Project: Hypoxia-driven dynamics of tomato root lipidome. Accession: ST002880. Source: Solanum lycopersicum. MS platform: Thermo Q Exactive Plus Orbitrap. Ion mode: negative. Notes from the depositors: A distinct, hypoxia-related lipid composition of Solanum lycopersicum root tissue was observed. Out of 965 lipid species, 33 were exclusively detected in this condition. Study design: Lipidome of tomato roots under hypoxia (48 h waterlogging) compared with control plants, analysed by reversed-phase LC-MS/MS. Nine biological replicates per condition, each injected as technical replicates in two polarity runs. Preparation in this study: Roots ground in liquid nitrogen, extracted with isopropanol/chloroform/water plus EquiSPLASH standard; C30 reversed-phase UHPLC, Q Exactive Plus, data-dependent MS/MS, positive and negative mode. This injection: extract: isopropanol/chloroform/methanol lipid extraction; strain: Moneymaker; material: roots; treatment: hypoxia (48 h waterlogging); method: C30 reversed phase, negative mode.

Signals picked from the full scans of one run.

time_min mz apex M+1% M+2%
38.39 230.9311 5.4e5 - -
38.41 180.9720 2.5e6 3 -
38.41 316.9476 8.0e5 - -
38.47 116.9270 1.2e7 0 3
38.47 160.9171 1.2e6 - -
38.47 117.9348 1.0e6 - -
38.47 114.9326 5.9e5 - -
38.49 216.8788 5.6e5 - -
38.52 100.9320 3.2e6 - -
38.52 222.8775 9.7e5 - -
38.52 220.8767 6.7e5 - -
38.52 219.8779 6.4e5 - -
38.52 274.8955 5.4e5 - -
38.55 113.9247 6.7e5 - -
38.61 115.9192 1.4e7 - -
38.61 116.9196 1.6e6 8 -
38.61 113.9247 7.1e5 - -
38.61 142.9276 6.8e5 - -
38.65 144.9221 1.4e7 - -
38.65 100.9320 3.0e6 - -
38.65 116.9194 1.6e6 - -
38.74 100.9320 2.8e6 - -
38.80 142.9277 6.3e5 - -
38.82 117.9348 5.8e5 - -
38.87 113.9248 6.3e5 - -
38.93 116.9195 1.3e6 - -
39.00 100.9321 2.3e6 - -
39.01 113.9248 5.9e5 - -
39.10 100.9321 2.2e6 - -
39.17 100.9321 2.6e6 - -
39.17 142.9278 6.2e5 - -
39.23 117.9349 5.4e5 - -
39.34 100.9321 2.5e6 - -
39.34 116.9195 1.5e6 - -
39.34 113.9248 6.4e5 - -
39.38 100.9321 2.3e6 - -
39.43 100.9321 2.5e6 - -
39.54 116.9194 1.4e6 - -
39.56 116.9194 1.3e6 - -
39.57 113.9248 5.5e5 - -
39.61 142.9279 5.9e5 - -
39.61 117.9348 5.5e5 - -
39.66 113.9248 6.3e5 - -
39.70 116.9195 1.3e6 - -
39.77 100.9321 3.0e6 - -
39.77 116.9194 1.6e6 - -
39.78 117.9348 5.4e5 - -
39.81 116.9196 1.3e6 - -
39.90 116.9194 1.6e6 - -
39.96 100.9321 2.8e6 - -
39.96 142.9279 6.8e5 2 14
39.97 116.9195 1.6e6 - -
39.97 117.9348 6.1e5 - -
40.02 116.9196 1.5e6 - -
40.07 100.9321 3.0e6 - -
40.14 117.9349 5.7e5 - -
40.16 117.9348 6.5e5 - -
40.17 142.9277 7.6e5 - -
40.17 113.9248 7.0e5 - -
40.27 100.9321 2.4e6 - -
40.35 116.9196 1.5e6 - -
40.35 117.9348 5.6e5 - -
40.37 100.9321 2.8e6 - -
40.44 113.9248 6.5e5 - -
40.48 100.9321 2.7e6 - -
40.48 113.9248 6.3e5 - -
40.52 100.9321 3.0e6 - -
40.52 113.9248 6.6e5 - -
40.66 113.9248 6.2e5 - -
40.70 100.9321 2.6e6 - -
40.70 134.8933 6.9e5 - -
40.71 117.9349 5.4e5 - -
40.78 100.9321 2.7e6 - -
40.78 113.9248 6.6e5 - -
40.80 116.9195 1.7e6 - -
40.80 142.9277 7.4e5 - -
40.83 113.9248 5.8e5 - -
40.85 100.9321 2.8e6 - -
40.91 142.9277 7.4e5 - -
40.92 113.9248 7.0e5 - -
